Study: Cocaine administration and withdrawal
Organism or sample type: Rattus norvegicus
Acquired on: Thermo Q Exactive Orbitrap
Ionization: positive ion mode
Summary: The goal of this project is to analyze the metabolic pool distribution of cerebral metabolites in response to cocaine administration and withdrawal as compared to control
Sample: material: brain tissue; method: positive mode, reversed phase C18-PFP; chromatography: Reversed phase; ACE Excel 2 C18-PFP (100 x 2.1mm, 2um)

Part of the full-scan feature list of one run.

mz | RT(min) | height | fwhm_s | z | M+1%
644.2 | 5.70 | 3.5e4 | 10 | - | -
365.3 | 5.70 | 3.5e4 | 7 | - | -
706.3 | 5.70 | 3.1e4 | 4 | - | -
549.4 | 5.71 | 2.7e4 | 12 | - | -
381.4 | 5.71 | 4.5e4 | 6 | - | -
614.6 | 5.71 | 3.0e4 | 2 | - | -
720.6 | 5.72 | 4.2e4 | 4 | - | -
721.1 | 5.73 | 8.4e4 | 3 | - | -
361.2 | 5.73 | 7.5e4 | 2 | - | -
200.2 | 5.73 | 4.2e4 | 19 | - | -
169.1 | 5.73 | 3.6e4 | 17 | - | -
164.3 | 5.73 | 3.6e4 | 6 | - | -
308.3 | 5.74 | 5.4e4 | 3 | - | -
288.2 | 5.74 | 4.5e4 | 8 | - | -
440.2 | 5.74 | 3.2e4 | 4 | - | -
698.3 | 5.74 | 5.0e4 | 8 | - | -
607.5 | 5.74 | 4.9e4 | 10 | - | -
505.2 | 5.74 | 3.3e4 | 10 | - | -
362.1 | 5.74 | 3.1e4 | 5 | - | -
192.4 | 5.74 | 2.8e4 | 16 | - | -
307.2 | 5.74 | 2.7e4 | 6 | - | -
300.2 | 5.75 | 1.1e5 | 3 | - | -
716.3 | 5.75 | 1.1e5 | 12 | 1 | 53
186.1 | 5.75 | 6.9e4 | 14 | - | -
315.1 | 5.75 | 6.6e4 | 3 | 1 | 35
363.2 | 5.75 | 6.1e4 | 2 | - | -
282.5 | 5.75 | 4.4e4 | 7 | - | -
329.3 | 5.75 | 4.1e4 | 3 | - | -
191.2 | 5.75 | 3.3e4 | 22 | - | -
334.2 | 5.75 | 2.7e4 | 5 | - | -
324.2 | 5.76 | 3.9e4 | 3 | - | -
200.0 | 5.76 | 3.0e4 | 4 | - | -
129.2 | 5.77 | 3.1e4 | 23 | - | -
187.1 | 5.77 | 3.0e4 | 13 | - | -
96.1 | 5.77 | 6.5e4 | 9 | - | -
332.1 | 5.77 | 5.3e4 | 3 | - | -
521.6 | 5.79 | 3.9e4 | 15 | - | -
602.4 | 5.79 | 3.7e4 | 6 | - | -
600.8 | 5.80 | 4.4e4 | 5 | - | -
597.4 | 5.80 | 3.2e4 | 7 | - | -
695.5 | 5.80 | 3.0e4 | 17 | - | -
627.5 | 5.80 | 2.9e4 | 7 | - | -
461.4 | 5.80 | 2.9e4 | 5 | - | -
676.4 | 5.80 | 2.8e4 | 3 | - | -
713.9 | 5.80 | 2.8e4 | 5 | - | -
675.5 | 5.80 | 2.7e4 | 5 | - | -
659.6 | 5.81 | 6.3e4 | 4 | - | -
690.1 | 5.81 | 5.9e4 | 13 | 1 | 64
683.3 | 5.81 | 4.5e4 | 6 | - | -
301.3 | 5.81 | 3.4e4 | 6 | - | -
466.5 | 5.81 | 3.2e4 | 5 | - | -
234.1 | 5.81 | 2.8e4 | 14 | - | -
637.6 | 5.81 | 1.0e5 | 5 | 1 | 54
375.0 | 5.81 | 8.1e4 | 3 | - | -
598.6 | 5.81 | 7.8e4 | 3 | - | -
408.4 | 5.81 | 7.6e4 | 4 | 1 | 39
631.6 | 5.81 | 7.1e4 | 5 | - | -
881.4 | 5.81 | 5.5e4 | 3 | - | -
581.5 | 5.81 | 5.2e4 | 5 | - | -
284.4 | 5.81 | 5.1e4 | 3 | - | -
809.7 | 5.81 | 5.1e4 | 3 | - | -
698.0 | 5.81 | 4.9e4 | 5 | 1 | 54
909.4 | 5.81 | 4.3e4 | 8 | - | -
714.5 | 5.81 | 3.8e4 | 5 | - | -
868.5 | 5.81 | 3.8e4 | 9 | 1 | 75
223.3 | 5.81 | 3.5e4 | 4 | - | -
387.4 | 5.81 | 3.5e4 | 8 | - | -
891.3 | 5.81 | 3.4e4 | 6 | 1 | 82
943.4 | 5.81 | 3.4e4 | 12 | - | -
406.8 | 5.81 | 3.2e4 | 4 | - | -
466.9 | 5.81 | 3.2e4 | 4 | - | -
644.4 | 5.81 | 3.1e4 | 5 | - | -
735.5 | 5.81 | 3.1e4 | 5 | - | -
193.0 | 5.81 | 2.9e4 | 23 | - | -
150.2 | 5.81 | 2.9e4 | 12 | - | -
268.3 | 5.81 | 2.9e4 | 5 | - | -
794.4 | 5.81 | 2.9e4 | 5 | - | -
590.5 | 5.81 | 2.9e4 | 9 | - | -
848.5 | 5.81 | 2.8e4 | 4 | - | -
815.7 | 5.82 | 9.6e4 | 2 | 1 | 56
582.2 | 5.82 | 9.2e4 | 6 | 1 | 49
416.9 | 5.82 | 7.5e4 | 2 | - | -
784.5 | 5.82 | 6.7e4 | 5 | 1 | 80
587.6 | 5.82 | 4.7e4 | 5 | 1 | 50
785.5 | 5.82 | 4.2e4 | 5 | - | -
288.6 | 5.82 | 3.6e4 | 11 | - | -
578.4 | 5.82 | 3.0e4 | 6 | - | -
908.7 | 5.82 | 3.0e4 | 2 | - | -
734.6 | 5.82 | 2.9e4 | 8 | - | -
902.8 | 5.82 | 2.9e4 | 8 | - | -
642.1 | 5.83 | 1.0e5 | 9 | 1 | 66
370.4 | 5.83 | 6.0e4 | 6 | - | -
593.3 | 5.83 | 5.9e4 | 6 | - | -
592.4 | 5.83 | 4.8e4 | 5 | - | -
904.0 | 5.83 | 4.8e4 | 4 | - | -
791.5 | 5.83 | 4.2e4 | 5 | - | -
705.5 | 5.83 | 3.3e4 | 8 | 1 | 55
885.5 | 5.83 | 2.8e4 | 9 | - | -
369.4 | 5.83 | 1.1e5 | 6 | - | -
609.5 | 5.83 | 9.3e4 | 11 | - | -
682.3 | 5.83 | 7.4e4 | 6 | - | -
886.4 | 5.83 | 4.0e4 | 6 | - | -
887.8 | 5.83 | 3.7e4 | 5 | - | -
806.5 | 5.84 | 9.0e4 | 4 | 1 | 52
620.4 | 5.84 | 7.0e4 | 4 | - | -
617.6 | 5.84 | 6.3e4 | 4 | - | -
619.4 | 5.84 | 6.1e4 | 3 | - | -
703.5 | 5.84 | 5.3e4 | 6 | 1 | 57
687.5 | 5.84 | 5.2e4 | 5 | - | -
792.5 | 5.84 | 5.0e4 | 4 | 1 | 64
906.1 | 5.84 | 4.8e4 | 8 | 1 | 74
887.4 | 5.84 | 4.8e4 | 4 | - | -
688.5 | 5.84 | 4.6e4 | 6 | - | -
697.4 | 5.84 | 4.0e4 | 5 | - | -
664.6 | 5.84 | 3.8e4 | 6 | - | -
368.5 | 5.84 | 3.8e4 | 4 | - | -
889.8 | 5.84 | 3.7e4 | 2 | - | -
648.7 | 5.84 | 3.5e4 | 7 | - | -
746.5 | 5.84 | 3.1e4 | 9 | - | -
931.8 | 5.84 | 3.0e4 | 2 | - | -
625.4 | 5.84 | 2.9e4 | 7 | - | -
946.7 | 5.84 | 2.8e4 | 4 | - | -
879.5 | 5.84 | 2.8e4 | 6 | - | -
621.3 | 5.85 | 9.9e4 | 3 | 1 | 49
372.9 | 5.85 | 6.3e4 | 4 | - | -
618.7 | 5.85 | 6.1e4 | 3 | - | -
903.8 | 5.85 | 5.2e4 | 11 | 1 | 89
614.4 | 5.85 | 5.0e4 | 6 | - | -
623.3 | 5.85 | 4.9e4 | 3 | 1 | 61
770.5 | 5.85 | 4.8e4 | 2 | 1 | 59
689.6 | 5.85 | 4.7e4 | 7 | - | -
647.5 | 5.85 | 4.1e4 | 5 | - | -
603.4 | 5.85 | 4.0e4 | 5 | - | -
727.6 | 5.85 | 3.7e4 | 3 | - | -
283.2 | 5.85 | 3.3e4 | 9 | - | -
367.4 | 5.85 | 3.3e4 | 5 | - | -
570.2 | 5.85 | 3.1e4 | 4 | - | -
492.5 | 5.85 | 3.1e4 | 4 | - | -
650.4 | 5.85 | 2.9e4 | 5 | - | -
305.2 | 5.85 | 2.8e4 | 3 | - | -
710.5 | 5.85 | 2.8e4 | 4 | - | -
393.4 | 5.86 | 7.4e4 | 4 | 1 | 30
972.4 | 5.86 | 6.3e4 | 3 | - | -
994.1 | 5.86 | 5.1e4 | 2 | 1 | 49
959.4 | 5.86 | 4.3e4 | 2 | 1 | 50
715.4 | 5.86 | 3.3e4 | 5 | - | -
454.4 | 5.86 | 3.1e4 | 7 | - | -
945.4 | 5.86 | 3.0e4 | 4 | - | -
884.9 | 5.86 | 3.0e4 | 3 | - | -
709.4 | 5.86 | 3.0e4 | 6 | - | -
256.3 | 5.86 | 2.8e4 | 3 | - | -
729.4 | 5.86 | 2.8e4 | 5 | - | -
612.2 | 5.86 | 1.3e5 | 6 | 1 | 48
740.0 | 5.86 | 9.9e4 | 2 | - | -
737.6 | 5.86 | 4.8e4 | 4 | - | -
974.7 | 5.86 | 4.5e4 | 3 | 1 | 90
750.8 | 5.86 | 3.8e4 | 3 | - | -
733.3 | 5.86 | 3.3e4 | 6 | - | -
944.4 | 5.86 | 3.1e4 | 5 | - | -
897.8 | 5.87 | 4.0e4 | 6 | - | -
909.8 | 5.87 | 3.8e4 | 3 | - | -
969.5 | 5.87 | 3.4e4 | 2 | - | -
991.3 | 5.87 | 3.0e4 | 4 | - | -
930.1 | 5.87 | 2.9e4 | 7 | - | -
886.7 | 5.88 | 2.9e4 | 1 | - | -
456.1 | 5.92 | 3.6e4 | 5 | - | -
421.6 | 5.92 | 2.9e4 | 3 | - | -
728.1 | 5.93 | 1.1e5 | 2 | 1 | 64
799.9 | 5.93 | 5.3e4 | 3 | 1 | 68
510.1 | 5.93 | 4.0e4 | 3 | - | -
796.6 | 5.93 | 3.3e4 | 2 | - | -
483.6 | 5.93 | 3.1e4 | 5 | - | -
857.5 | 5.93 | 3.0e4 | 2 | - | -
631.0 | 5.93 | 2.9e4 | 4 | - | -
422.5 | 5.93 | 2.8e4 | 3 | - | -
604.3 | 5.94 | 1.1e5 | 3 | - | -
408.8 | 5.94 | 8.8e4 | 5 | - | -
881.8 | 5.94 | 8.6e4 | 3 | 1 | 43
603.3 | 5.94 | 6.8e4 | 5 | - | -
864.9 | 5.94 | 5.0e4 | 3 | - | -
494.7 | 5.94 | 4.9e4 | 2 | - | -
459.2 | 5.94 | 4.8e4 | 4 | - | -
440.1 | 5.94 | 4.7e4 | 3 | - | -
96.1 | 5.94 | 4.1e4 | 3 | - | -
907.9 | 5.94 | 4.0e4 | 3 | - | -
689.4 | 5.94 | 3.5e4 | 3 | - | -
593.9 | 5.94 | 3.5e4 | 2 | - | -
917.3 | 5.94 | 3.5e4 | 3 | - | -
825.0 | 5.94 | 3.3e4 | 4 | - | -
511.0 | 5.94 | 3.0e4 | 4 | - | -
754.8 | 5.94 | 2.8e4 | 2 | - | -
905.7 | 5.94 | 2.8e4 | 3 | - | -
795.5 | 5.94 | 2.8e4 | 4 | - | -
153.2 | 5.95 | 1.1e5 | 3 | 1 | 14
819.5 | 5.95 | 1.0e5 | 3 | - | -
818.5 | 5.95 | 9.0e4 | 3 | - | -
825.6 | 5.95 | 7.5e4 | 3 | - | -
891.2 | 5.95 | 6.5e4 | 2 | 1 | 38
680.9 | 5.95 | 4.6e4 | 2 | - | -
468.1 | 5.95 | 4.1e4 | 4 | - | -
